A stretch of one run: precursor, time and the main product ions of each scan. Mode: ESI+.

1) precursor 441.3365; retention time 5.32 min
95.086 999
137.132 994
81.070 667
109.101 477
123.117 462
215.143 203
121.101 173
69.070 170
199.148 142
149.132 139
107.086 134
135.117 134
85.065 122
133.101 120
83.086 113
119.086 111
173.132 111
159.117 106
185.133 103
57.071 101
67.055 100
147.117 98

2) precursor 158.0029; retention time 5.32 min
125.003 999
106.992 897
115.964 387
97.008 329
78.998 171
117.960 161
74.938 142
128.951 83
55.935 68
133.975 67
76.933 55
102.092 49
92.948 46
135.945 41
135.970 30
130.008 26
146.961 25

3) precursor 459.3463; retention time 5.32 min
191.179 999
95.086 772
109.101 739
135.117 716
63.960 686
147.117 665
121.101 659
173.132 601
187.148 557
133.101 554
161.132 505
119.086 458
203.179 446
107.086 430
189.163 416
149.132 406
81.070 380
163.148 379
459.350 337
105.070 321
123.117 312
159.117 312

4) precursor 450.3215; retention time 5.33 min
137.060 999
60.045 560
450.321 361
152.071 217
194.081 194
432.309 156
81.070 98
95.086 93
149.060 61
67.055 55
69.070 37
116.071 34
121.102 32
83.086 32
57.071 29
93.070 27
107.086 27
138.063 26
55.055 25
109.101 24
72.045 23
119.086 23

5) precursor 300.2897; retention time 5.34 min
300.290 999
104.071 647
58.066 411
57.071 175
63.999 163
71.086 127
85.102 72
95.086 50
282.279 20
81.070 20
109.101 16
121.101 14
135.116 13
69.070 13

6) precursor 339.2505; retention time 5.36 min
339.250 999
81.070 92
107.085 77
109.101 69
95.086 62
69.071 61
197.080 56
123.116 53
90.109 51
204.802 49
62.944 49
185.175 46
301.140 46

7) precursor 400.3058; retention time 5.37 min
98.060 999
128.071 333
382.295 326
334.274 203
352.284 160
364.283 151
81.070 134
95.086 127
116.071 127
84.045 112
69.070 94
114.055 94
86.060 82
70.066 80
67.055 77
96.045 75
112.076 74
109.101 72
83.086 63
93.070 60
107.086 59
121.101 59

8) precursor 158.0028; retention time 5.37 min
125.003 999
106.992 905
115.964 427
97.008 325
117.960 190
78.997 179
74.938 169
133.975 83
128.951 81
55.935 66
76.933 64
102.092 49
92.948 48
135.945 39
135.970 30
130.008 22
146.961 21
148.018 20

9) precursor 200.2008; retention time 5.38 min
200.201 999
88.076 248
102.092 135
57.071 118
74.061 59
116.107 41
71.086 41
69.070 17
83.086 16
130.123 16
100.076 15
145.101 15
71.050 11
85.101 11
97.101 10
128.950 10
95.086 10
81.070 10
159.117 9
55.055 9
74.097 7
57.034 7

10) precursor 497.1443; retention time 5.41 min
483.128 999
465.118 348
455.133 145
484.132 141
399.107 126
466.124 52
437.086 35
220.074 24
419.077 22
456.137 21
409.093 21

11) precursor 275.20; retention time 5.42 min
133.101 999
275.201 934
147.117 828
105.070 792
119.086 721
91.055 431
81.070 383
107.086 319
145.101 314
93.070 267
159.117 259
95.086 246
69.070 229
131.086 225
67.055 194
55.055 191
121.101 177
79.055 164
109.101 157
161.132 155
83.086 139
64.069 138

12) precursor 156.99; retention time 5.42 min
115.964 999
125.003 357
74.938 327
106.992 311
133.975 170
97.008 112
92.949 99
78.998 59

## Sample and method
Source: Euphorbiaceae
Acquired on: Q-Exactive Plus
Preparation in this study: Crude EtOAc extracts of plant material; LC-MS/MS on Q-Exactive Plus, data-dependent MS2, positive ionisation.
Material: plant crude extract
Setting: New Caledonia
Method: Q-Exactive Plus, ddMS2, positive mode
Extract: ethyl acetate
Study: New Caledonian Euphorbiaceae part2
